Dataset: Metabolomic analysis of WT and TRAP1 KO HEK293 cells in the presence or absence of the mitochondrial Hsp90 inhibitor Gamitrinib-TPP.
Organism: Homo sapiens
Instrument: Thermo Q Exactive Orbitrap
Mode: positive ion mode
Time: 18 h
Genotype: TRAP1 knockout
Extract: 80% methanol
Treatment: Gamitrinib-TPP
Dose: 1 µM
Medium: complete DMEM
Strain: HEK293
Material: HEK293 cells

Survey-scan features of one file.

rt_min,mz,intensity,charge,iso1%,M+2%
11.04,136.089,2.2e4,-,-,-
11.04,339.108,2.0e4,-,-,-
11.04,202.123,1.8e4,-,-,-
11.04,96.064,1.8e4,-,-,-
11.06,189.087,6.9e4,-,-,-
11.06,369.067,5.7e4,-,-,-
11.06,411.051,5.5e4,-,-,-
11.06,435.085,5.2e4,-,-,-
11.06,542.199,4.2e4,-,-,-
11.06,766.038,2.8e4,-,-,-
11.06,457.067,2.7e4,-,-,-
11.06,683.196,2.7e4,-,-,-
11.06,386.113,2.2e4,-,-,-
11.06,231.097,2.2e4,-,-,-
11.06,133.086,2.0e4,-,-,-
11.08,73.789,8.6e4,-,-,-
11.08,639.233,5.7e4,-,-,-
11.08,661.215,5.2e4,-,-,-
11.08,225.072,4.5e4,-,-,-
11.08,230.186,4.3e4,-,-,-
11.08,287.121,4.2e4,-,-,-
11.08,211.069,3.7e4,-,-,-
11.08,73.788,3.7e4,-,-,-
11.08,139.087,3.3e4,-,-,-
11.08,294.129,3.3e4,-,-,-
11.08,166.107,2.8e4,-,-,-
11.08,309.153,2.5e4,-,-,-
11.08,764.075,2.4e4,-,-,-
11.08,137.065,2.4e4,-,-,-
11.08,409.088,2.3e4,-,-,-
11.08,175.108,2.1e4,-,-,-
11.08,203.184,2.0e4,-,-,-
11.08,102.066,1.8e4,-,-,-
11.11,222.055,2.1e5,-,-,-
11.11,206.077,1.4e5,-,-,-
11.11,175.119,5.8e4,-,-,-
11.11,150.076,4.2e4,-,-,-
11.11,143.082,3.4e4,-,-,-
11.11,248.113,2.6e4,-,-,-
11.11,312.137,2.2e4,-,-,-
